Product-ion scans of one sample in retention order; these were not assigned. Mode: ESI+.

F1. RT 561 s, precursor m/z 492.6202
232.072|3
250.041|3
258.102|3
276.024|4
294.076|5
438.288|6
456.324|46
457.289|19
458.337|5
474.275|100
475.279|32
476.263|6

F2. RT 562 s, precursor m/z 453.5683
160.056|5
175.097|100
176.150|10
229.205|5
279.214|5
285.203|5
394.056|3
395.217|3
431.871|3
432.347|5
434.146|10
435.356|5
436.216|23
437.250|8

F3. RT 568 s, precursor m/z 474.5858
175.117|8
189.085|6
300.095|11
335.184|12
364.154|4
366.230|4
384.119|22
385.200|5
414.241|4
415.233|6
455.261|14
456.266|100
457.291|34
458.289|10

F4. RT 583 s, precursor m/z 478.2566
337.281|55
338.258|10
416.343|4
422.306|39
423.325|13
424.266|5
440.276|100
441.303|35
442.259|7
443.260|4
458.253|94
459.243|39
460.286|31
461.181|8

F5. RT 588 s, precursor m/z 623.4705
423.201|52
477.229|42
530.947|31
551.083|59
569.170|49
572.997|100
573.983|67
574.957|33
580.947|44
592.069|41
595.047|80
604.170|54
605.087|88
606.039|30

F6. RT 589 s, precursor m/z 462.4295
175.184|10
255.151|16
305.142|48
332.177|14
342.204|45
343.186|11
360.194|92
361.183|19
384.160|12
402.214|17
414.208|22
426.201|21
444.213|100
445.262|30

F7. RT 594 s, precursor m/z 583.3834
508.073|2
523.055|9
526.018|4
541.062|100
542.030|33
543.046|6
550.014|3
565.020|52
566.025|16
567.002|5

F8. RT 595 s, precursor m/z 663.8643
317.012|6
600.243|7
601.222|10
602.250|4
618.217|20
619.216|8
620.188|5
627.226|5
628.222|27
629.167|10
645.240|98
646.182|100
646.698|8
647.123|26

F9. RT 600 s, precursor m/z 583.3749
303.196|4
349.131|4
375.195|5
523.062|12
524.092|4
541.054|100
542.038|29
543.054|8
550.012|4
551.096|6
552.044|3
565.029|88
566.016|33
566.984|4

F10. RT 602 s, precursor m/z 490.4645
248.069|3
256.043|3
292.097|5
316.128|3
436.294|16
437.258|5
454.300|78
455.263|22
456.284|4
472.261|100
473.267|27
474.222|4

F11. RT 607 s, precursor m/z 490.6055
256.077|4
274.119|4
292.089|6
298.164|3
316.103|3
436.286|18
437.228|5
454.282|75
455.320|26
456.268|3
472.290|100
473.320|28
474.328|4

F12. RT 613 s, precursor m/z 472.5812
274.062|3
316.119|14
317.156|4
358.138|2
454.299|100
455.247|30
456.212|4

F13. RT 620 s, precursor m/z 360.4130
156.105|3
170.064|5
175.160|14
177.181|9
186.052|5
203.168|2
205.224|4
213.134|2
231.179|2
288.153|3
332.205|34
333.222|6
342.158|100
343.151|23

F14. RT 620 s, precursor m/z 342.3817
173.165|9
187.165|9
213.152|27
246.121|12
253.189|9
255.140|13
274.119|10
281.187|12
283.108|31
286.113|34
288.123|100
300.129|87
324.194|14
325.147|9

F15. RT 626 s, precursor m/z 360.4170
130.053|4
156.026|4
170.087|6
174.029|2
175.166|18
176.129|2
177.109|7
186.065|6
205.160|3
288.161|3
332.190|41
333.189|11
342.163|100
343.196|27

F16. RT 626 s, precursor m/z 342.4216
170.041|27
213.059|34
215.071|13
227.059|18
240.121|17
255.094|15
272.031|16
274.139|17
283.100|33
286.073|39
288.098|100
289.058|26
300.099|85
324.115|21

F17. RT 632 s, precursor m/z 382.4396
119.080|4
168.147|5
177.880|4
193.022|9
195.952|100
196.992|6
300.116|4
326.999|10
349.084|5
352.124|16
353.216|5
364.132|38
365.132|10
366.014|6

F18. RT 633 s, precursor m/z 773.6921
413.113|11
414.089|11
416.092|20
609.135|24
610.140|17
713.274|13
724.220|8
725.267|9
742.278|100
743.236|70
744.249|19
745.251|13
754.309|8
755.273|8

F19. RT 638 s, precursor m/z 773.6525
413.091|13
414.077|12
416.129|12
598.121|7
609.136|32
610.130|21
713.299|17
724.198|8
741.373|7
742.290|100
743.249|68
744.271|24
754.284|10
755.318|11

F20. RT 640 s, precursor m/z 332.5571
107.037|6
124.102|5
156.082|8
170.034|17
177.124|30
203.170|13
222.110|5
224.118|6
240.283|100
241.205|17
274.119|9
281.077|8
313.216|14
314.017|5

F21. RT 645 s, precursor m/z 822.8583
266.115|9
284.142|6
384.151|79
385.181|17
400.159|44
401.154|10
402.175|7
545.232|16
561.230|37
562.208|15
645.261|44
646.256|16
661.238|100
662.238|29

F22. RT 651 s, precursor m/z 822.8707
384.139|10
400.147|11
561.196|6
563.214|6
599.286|6
603.227|10
645.272|6
661.261|29
662.288|9
663.310|32
736.338|5
764.304|100
765.298|40
766.278|8

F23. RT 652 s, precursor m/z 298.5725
128.053|70
159.080|19
171.894|33
173.115|18
187.178|8
215.896|24
236.926|8
241.116|32
269.068|44
270.209|13
279.150|100
280.111|5

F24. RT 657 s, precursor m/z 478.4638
191.970|98
217.979|35
246.990|28
248.012|31
270.042|33
272.016|19
286.049|18
312.018|20
336.078|43
338.102|18
354.110|100
355.082|18
356.088|50
460.219|62

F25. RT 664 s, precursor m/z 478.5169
192.005|100
217.997|49
247.003|17
248.025|26
259.987|17
270.008|20
286.011|17
298.065|15
311.982|21
336.099|32
338.077|19
354.087|87
356.113|45
460.201|64

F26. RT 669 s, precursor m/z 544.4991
159.130|3
175.103|12
187.068|3
215.193|3
251.128|4
267.080|4
269.153|5
375.264|4
377.305|100
378.300|23
393.245|13
394.370|5
411.280|18
510.303|4

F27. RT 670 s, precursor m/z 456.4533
189.111|3
229.187|3
231.175|19
232.175|4
248.037|3
292.068|6
294.112|4
414.099|3
420.256|4
436.257|3
437.264|3
438.238|100
439.212|26
440.310|3

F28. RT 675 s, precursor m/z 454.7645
218.035|2
230.047|33
231.058|7
244.078|5
256.068|17
286.096|7
298.082|5
300.114|3
314.111|5
324.145|4
340.160|3
436.291|100
437.229|34
438.265|14

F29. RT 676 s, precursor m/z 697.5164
393.265|7
405.248|15
417.282|19
418.267|6
423.281|8
424.299|6
435.289|100
436.260|30
453.288|62
454.266|17
667.312|6
679.505|14
680.116|7
680.390|5

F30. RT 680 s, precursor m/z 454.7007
218.035|5
229.204|5
230.075|39
231.171|17
256.062|12
258.104|5
286.128|7
298.152|7
324.199|5
342.180|5
422.286|5
436.268|100
437.264|34
438.206|71

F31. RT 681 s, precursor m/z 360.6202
175.108|4
177.044|2
268.310|100
269.266|15
277.157|2
332.232|15
333.166|3
342.171|45
343.125|5

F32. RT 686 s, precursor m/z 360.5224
156.101|5
169.995|4
175.089|13
177.111|8
186.064|4
205.170|5
268.320|33
269.275|7
318.181|4
332.152|37
333.152|5
341.308|3
342.146|100
343.165|11

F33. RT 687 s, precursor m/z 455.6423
229.195|4
230.015|9
231.185|20
256.039|3
292.069|6
294.121|4
298.136|4
344.181|3
393.354|4
396.165|4
436.258|31
437.271|13
438.253|100
439.259|25

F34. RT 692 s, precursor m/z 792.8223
298.034|9
370.150|36
384.122|36
459.196|14
531.232|53
532.225|28
545.205|11
549.204|9
559.146|75
560.159|12
631.258|100
632.238|24
645.266|35
646.270|12

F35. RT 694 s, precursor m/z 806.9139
266.084|8
284.105|6
384.188|77
385.146|19
386.125|4
402.175|3
545.208|27
546.200|11
645.269|100
646.213|27
647.224|5

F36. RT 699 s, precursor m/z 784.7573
234.024|10
244.104|47
245.032|10
262.071|100
263.124|13
362.183|13
494.919|5
523.183|37
524.223|4
541.177|14
542.226|4
623.297|12
756.307|7
757.328|4

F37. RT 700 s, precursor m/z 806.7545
266.075|12
267.091|2
284.090|6
384.147|92
385.121|21
402.124|6
545.210|38
546.176|15
547.163|3
563.140|4
645.250|100
646.254|32
647.186|9

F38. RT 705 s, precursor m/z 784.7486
234.122|13
244.114|57
245.101|15
262.114|100
263.097|10
362.149|16
441.207|5
495.194|5
523.208|27
524.226|9
541.146|17
542.146|6
623.267|11
756.228|12

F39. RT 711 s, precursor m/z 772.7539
266.126|11
284.121|5
350.172|40
351.199|8
384.155|73
385.165|21
511.243|32
512.236|8
545.256|15
546.239|7
611.265|100
612.247|30
645.273|49
646.244|11

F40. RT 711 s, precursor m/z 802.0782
541.209|2
784.406|100
785.290|47

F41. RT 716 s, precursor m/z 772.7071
266.113|16
350.195|39
351.159|7
384.158|93
385.149|18
402.215|8
511.274|41
512.267|13
545.176|15
546.256|7
611.274|100
612.241|29
645.255|54
646.272|11

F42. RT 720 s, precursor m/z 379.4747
145.083|30
157.118|16
159.138|23
199.157|26
213.155|18
239.192|17
253.157|100
254.169|16
267.158|14
281.167|19
283.221|16
295.235|68
296.160|13
309.233|71

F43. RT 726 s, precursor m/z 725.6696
277.189|5
337.213|5
399.320|5
405.318|11
417.312|22
423.324|14
435.299|100
436.300|28
453.293|68
454.301|16
695.325|6
696.360|6
707.454|25
708.414|9

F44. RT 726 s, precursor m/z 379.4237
145.069|19
171.173|23
199.124|20
249.168|27
251.140|55
253.149|95
277.210|22
281.172|19
283.202|19
293.200|100
294.189|28
295.174|54
307.164|22
309.233|56

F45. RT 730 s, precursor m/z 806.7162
266.082|10
284.125|6
384.151|84
385.143|23
386.164|4
435.216|4
545.210|31
546.177|11
645.257|100
646.269|26
647.262|4
725.137|5
725.564|10
726.420|5

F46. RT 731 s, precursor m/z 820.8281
266.050|3
280.058|5
384.132|23
385.118|3
398.188|62
399.170|14
416.157|4
545.193|10
546.221|4
559.252|22
560.257|7
659.298|100
660.258|37
661.276|5

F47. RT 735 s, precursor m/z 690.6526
218.092|3
232.112|12
350.197|78
351.173|15
352.164|4
364.189|35
365.200|5
368.212|7
417.304|3
463.248|21
464.278|4
477.268|11
577.260|100
578.293|21

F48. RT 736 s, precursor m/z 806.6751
266.084|14
284.126|4
384.156|86
385.149|19
386.198|4
435.384|6
545.231|34
546.225|9
645.254|100
646.256|32
647.260|5
725.516|15
726.558|7
787.420|4

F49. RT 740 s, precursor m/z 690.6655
232.099|8
265.221|4
350.170|79
351.156|15
364.185|35
365.177|8
368.184|9
399.376|6
417.310|10
418.251|4
463.238|19
477.251|11
577.270|100
578.237|22

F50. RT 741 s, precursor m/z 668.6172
196.056|35
210.138|100
214.132|24
228.104|47
377.298|56
378.323|14
395.221|31
413.299|9
441.265|16
555.290|52
556.303|17
640.390|14
648.965|14
649.452|10

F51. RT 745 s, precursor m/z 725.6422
277.170|5
405.329|14
417.333|21
423.279|11
435.302|100
436.324|26
453.264|74
454.303|21
689.510|5
695.334|8
696.327|5
706.967|5
707.424|17
708.468|7

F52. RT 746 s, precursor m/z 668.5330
196.140|24
210.133|100
211.090|12
214.083|17
228.138|54
359.334|17
365.256|19
377.239|73
378.259|19
395.217|53
413.280|20
441.283|26
555.279|34
640.346|32

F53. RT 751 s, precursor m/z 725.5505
313.304|11
377.255|6
399.311|5
405.231|13
417.289|14
423.210|11
435.305|100
436.264|31
453.270|85
454.325|13
695.145|7
696.132|6
707.409|20
708.418|8

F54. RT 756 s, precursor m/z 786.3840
244.125|73
262.088|97
362.130|21
364.197|42
384.156|99
435.328|100
453.289|26
523.156|27
525.296|34
625.232|81
626.268|21
645.258|42
707.459|39
784.337|28

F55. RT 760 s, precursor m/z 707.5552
377.274|10
399.369|18
405.243|11
417.285|53
418.285|14
435.294|100
436.255|22
453.307|17
592.330|8
631.392|8
689.150|21
689.462|36
690.302|25
705.396|8

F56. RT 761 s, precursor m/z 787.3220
244.116|18
262.116|19
263.189|8
364.184|8
384.197|12
399.285|9
409.321|12
417.307|20
435.297|100
453.307|19
625.346|19
645.379|12
689.389|15
707.362|42

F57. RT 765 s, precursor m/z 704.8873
210.135|3
232.133|13
250.139|3
350.237|6
364.170|99
365.227|18
366.300|4
382.223|6
477.270|34
478.241|6
577.293|6
591.286|100
592.316|30
593.302|4

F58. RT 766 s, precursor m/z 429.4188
241.144|19
269.193|8
285.160|16
287.203|38
288.239|7
303.190|11
305.166|10
313.177|7
365.327|13
383.297|34
384.132|8
393.277|20
411.305|100
412.296|28

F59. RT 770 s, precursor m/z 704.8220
232.086|9
250.104|5
364.223|100
365.219|21
366.121|2
382.179|10
383.196|2
477.237|24
478.235|6
591.265|90
592.273|25
593.307|4

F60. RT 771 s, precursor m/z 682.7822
200.222|4
210.131|100
211.132|14
228.125|61
229.106|6
455.198|16
456.183|3
473.277|3
541.475|3
569.326|33
570.297|8
648.694|4
654.371|14
666.699|3

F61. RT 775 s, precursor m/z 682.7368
199.787|5
200.137|4
210.134|100
211.130|21
228.161|54
229.078|5
342.174|4
455.279|22
456.272|5
569.302|33
570.302|11
571.294|4
654.328|14
655.413|4

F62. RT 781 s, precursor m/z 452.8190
295.125|28
309.139|73
310.296|12
312.380|100
313.379|36
325.135|40
410.203|10
411.178|54
413.224|32
431.470|11
432.227|14
432.730|12
433.368|23
435.305|19

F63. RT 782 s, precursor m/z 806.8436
266.112|14
284.121|4
384.161|92
385.143|16
386.174|2
402.193|6
545.222|38
546.224|15
563.219|3
645.270|100
646.242|29
647.262|5
725.211|3
787.299|2

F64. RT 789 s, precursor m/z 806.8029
266.121|12
267.017|3
284.097|5
384.167|91
385.173|22
386.166|5
402.106|4
545.224|35
546.244|13
645.272|100
646.261|38
647.274|7
725.441|4
786.406|2

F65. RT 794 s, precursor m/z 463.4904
179.093|4
342.236|4
355.199|100
356.162|15
360.099|4
417.109|3
430.232|69
431.250|23
432.212|4
444.186|5
445.187|9
446.318|9
447.276|5
449.219|3

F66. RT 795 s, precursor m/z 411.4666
191.077|14
201.007|6
213.130|6
231.118|7
267.127|7
269.205|6
287.201|7
309.234|8
323.193|6
327.178|7
365.280|5
375.275|5
393.293|100
394.314|28

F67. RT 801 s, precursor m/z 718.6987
232.090|9
246.087|6
250.148|5
364.189|100
365.214|20
378.217|43
379.203|10
382.157|9
477.232|12
491.236|25
591.333|33
592.253|8
605.268|74
606.294|18

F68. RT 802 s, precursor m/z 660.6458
319.218|16
321.291|7
336.130|7
351.076|4
364.193|10
378.336|5
380.307|100
381.298|33
615.068|7
632.257|6
641.188|5
642.241|6
643.380|6
658.439|16

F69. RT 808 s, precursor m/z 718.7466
232.112|12
246.110|10
364.182|77
365.192|19
378.217|76
379.205|13
382.170|10
477.242|13
491.267|29
492.296|7
591.263|34
592.299|7
605.314|100
606.325|24

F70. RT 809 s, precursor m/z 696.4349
210.095|74
224.130|100
228.066|66
242.153|41
404.264|47
405.354|43
410.149|36
469.266|39
583.323|61
659.439|46
676.397|46
676.577|38
677.277|44
679.455|38

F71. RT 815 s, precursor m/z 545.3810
207.016|23
257.098|19
263.048|28
325.082|23
349.182|20
361.233|28
393.192|25
484.299|18
499.243|25
513.191|27
514.156|17
515.259|100
525.424|24
530.288|18

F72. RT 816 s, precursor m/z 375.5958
157.078|13
197.085|9
209.057|20
211.143|11
223.128|14
235.166|9
249.119|100
250.124|36
251.146|84
252.113|19
263.108|13
277.152|20
291.155|11
305.171|17

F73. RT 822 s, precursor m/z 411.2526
161.184|28
173.144|39
251.108|36
267.203|62
269.123|86
270.164|33
285.195|95
287.107|50
309.224|39
341.256|46
353.251|59
391.341|68
392.206|43
393.280|100

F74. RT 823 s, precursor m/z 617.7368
257.205|18
307.321|23
308.380|100
309.253|19
315.179|20
382.184|18
393.084|27
394.150|19
437.167|33
573.413|44
598.353|30
599.245|67
600.122|20
601.380|28

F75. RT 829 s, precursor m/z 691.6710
345.225|10
362.165|4
379.122|3
379.292|2
629.326|16
630.280|7
646.409|19
647.327|9
656.390|5
657.345|11
658.318|4
673.597|4
674.355|100
675.244|25

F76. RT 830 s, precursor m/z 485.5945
219.116|32
255.141|30
311.335|31
315.271|45
341.036|44
354.158|38
410.179|32
415.248|41
441.250|73
450.360|36
451.241|44
466.270|100
467.255|47
481.959|49

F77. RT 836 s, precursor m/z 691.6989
345.255|9
629.283|13
630.342|6
646.301|17
647.358|11
653.500|6
654.421|5
656.417|6
657.360|10
658.399|6
673.831|5
674.349|100
675.318|27
689.440|9

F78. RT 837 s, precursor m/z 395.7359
251.175|23
253.135|15
269.204|39
279.171|7
283.172|9
293.185|26
294.161|10
307.188|24
311.189|100
312.212|22
325.237|13
335.208|8
377.308|86
378.310|30

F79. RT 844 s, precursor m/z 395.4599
237.151|13
251.142|34
267.116|12
269.224|40
283.164|10
293.169|38
307.201|33
311.207|85
325.218|20
335.263|12
337.265|12
375.276|11
377.315|100
378.367|19

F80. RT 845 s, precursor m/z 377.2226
157.115|11
183.122|9
213.133|9
223.166|9
237.140|9
249.121|11
251.165|47
252.211|10
253.173|19
265.190|9
283.197|12
293.187|100
297.199|12
307.177|23

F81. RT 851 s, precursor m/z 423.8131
269.198|18
297.232|83
298.197|19
309.238|55
310.249|17
311.255|82
312.261|21
325.217|29
326.251|10
400.359|7
402.792|6
405.342|100
406.294|31
407.346|10

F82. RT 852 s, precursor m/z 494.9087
270.275|100
283.098|29
296.310|20
353.195|19
379.282|19
380.234|18
382.186|77
383.166|25
395.303|19
458.158|25
475.252|39
476.222|80
477.265|58
478.223|33

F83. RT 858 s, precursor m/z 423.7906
157.107|8
279.139|9
297.179|37
309.271|44
311.254|36
312.201|8
325.155|9
382.173|11
400.396|11
401.290|11
401.827|10
405.320|74
406.321|100
407.342|25

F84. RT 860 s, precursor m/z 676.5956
335.246|27
428.168|14
446.270|14
454.199|100
455.198|26
472.184|22
502.252|21
569.281|16
575.510|37
646.379|54
647.377|28
648.341|20
658.333|37
659.403|23

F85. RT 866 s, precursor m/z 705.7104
359.172|7
364.133|8
447.278|5
591.337|7
643.376|9
660.307|16
661.489|10
671.333|18
672.344|6
686.445|5
687.501|9
688.346|100
689.370|31
703.457|20

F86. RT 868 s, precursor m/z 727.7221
335.180|17
349.223|25
401.212|100
402.159|17
415.165|93
416.160|24
643.266|26
653.359|32
682.370|22
689.237|28
689.443|18
693.435|49
709.354|39
710.418|39

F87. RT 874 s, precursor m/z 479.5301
192.015|38
197.038|100
198.079|15
246.996|9
314.068|10
336.048|12
339.139|8
354.082|24
355.123|13
356.115|9
447.241|8
460.226|27
461.318|13
462.335|14

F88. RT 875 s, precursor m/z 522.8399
255.102|11
270.303|68
296.300|84
297.144|43
298.325|100
299.356|25
300.298|12
465.316|82
476.233|10
477.201|11
503.441|9
504.322|14
506.412|21
510.003|17

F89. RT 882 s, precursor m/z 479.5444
191.965|52
197.077|100
218.032|26
246.984|17
247.905|15
269.976|20
272.013|18
328.082|13
336.055|29
337.021|14
354.071|74
355.995|14
460.170|38
461.311|23

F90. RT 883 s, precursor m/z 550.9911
296.362|6
297.263|4
298.356|100
299.319|23
386.273|3
393.184|4
433.462|5
461.306|15
491.390|7
505.964|3
533.317|3
534.321|4

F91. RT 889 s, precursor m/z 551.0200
283.134|14
287.039|3
298.345|53
299.354|16
321.191|4
341.321|6
343.246|5
393.241|6
491.391|4
506.354|4
532.319|4
533.233|22
534.223|7
535.371|100

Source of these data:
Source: Fungi
Instrument: amaZon X
Preparation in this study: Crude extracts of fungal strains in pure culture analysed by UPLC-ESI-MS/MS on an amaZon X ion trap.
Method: UPLC-ESI-MS/MS, amaZon X
Setting: root endosphere isolate
Material: crude extract of pure fungal culture
Project: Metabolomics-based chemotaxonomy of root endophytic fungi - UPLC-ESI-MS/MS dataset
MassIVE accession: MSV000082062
